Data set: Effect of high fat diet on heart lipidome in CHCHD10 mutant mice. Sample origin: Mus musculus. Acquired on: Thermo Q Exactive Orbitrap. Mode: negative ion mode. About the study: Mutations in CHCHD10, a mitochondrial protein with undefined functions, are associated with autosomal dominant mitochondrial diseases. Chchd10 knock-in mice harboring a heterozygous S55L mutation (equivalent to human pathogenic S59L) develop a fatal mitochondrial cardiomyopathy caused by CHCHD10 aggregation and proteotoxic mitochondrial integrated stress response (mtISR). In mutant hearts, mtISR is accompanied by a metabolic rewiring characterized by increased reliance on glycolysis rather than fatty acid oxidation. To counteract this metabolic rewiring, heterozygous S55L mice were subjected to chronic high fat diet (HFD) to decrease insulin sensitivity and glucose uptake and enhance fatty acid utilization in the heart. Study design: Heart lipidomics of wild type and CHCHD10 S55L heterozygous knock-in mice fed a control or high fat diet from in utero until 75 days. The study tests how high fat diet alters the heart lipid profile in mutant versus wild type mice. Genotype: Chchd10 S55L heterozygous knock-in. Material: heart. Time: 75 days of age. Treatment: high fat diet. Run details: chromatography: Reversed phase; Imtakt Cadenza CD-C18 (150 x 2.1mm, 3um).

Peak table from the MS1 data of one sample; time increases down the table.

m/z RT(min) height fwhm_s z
208.7600 16.51 6.0e4 7 -
1572.1679 16.53 4.2e5 7 1
850.6224 16.53 3.3e5 9 1
892.5706 16.53 3.2e5 8 -
860.5443 16.53 2.8e5 10 -
979.4517 16.53 2.7e5 12 -
799.6285 16.53 2.5e5 9 -
873.5498 16.53 2.2e5 8 -
781.6308 16.55 5.5e5 11 -
747.4960 16.55 3.7e5 17 -
722.6135 16.55 2.8e5 11 1
956.5193 16.57 2.9e5 7 -
910.5187 16.57 2.0e5 5 -
207.6351 16.57 1.3e5 6 -
1564.1975 16.58 4.6e5 9 1
759.5184 16.58 2.5e5 15 -
879.5321 16.58 1.7e5 5 -
206.7683 16.58 1.2e5 5 -
206.6428 16.60 4.7e5 8 -
723.4966 16.60 2.9e5 10 -
206.8938 16.60 2.1e5 8 -
671.4655 16.60 1.9e5 6 -
473.2825 16.60 1.0e5 7 -
213.8260 16.62 2.2e5 6 -
878.5301 16.64 2.3e5 9 -
869.5691 16.66 3.7e5 13 -
985.4765 16.68 2.5e5 13 -
221.5155 16.68 1.4e5 11 -
864.5766 16.68 1.1e5 18 -
886.2371 16.72 4.9e5 8 1
221.6409 16.72 4.9e5 13 -
842.5469 16.72 4.5e5 8 -
1015.5088 16.72 4.4e5 13 -
1193.7525 16.72 4.3e5 9 1
293.1757 16.72 3.8e5 6 -
885.8449 16.72 3.7e5 6 -
884.8462 16.72 3.4e5 14 -
221.1539 16.72 7.3e4 11 -
969.5103 16.74 3.4e5 10 -
221.8918 16.74 9.2e4 10 -
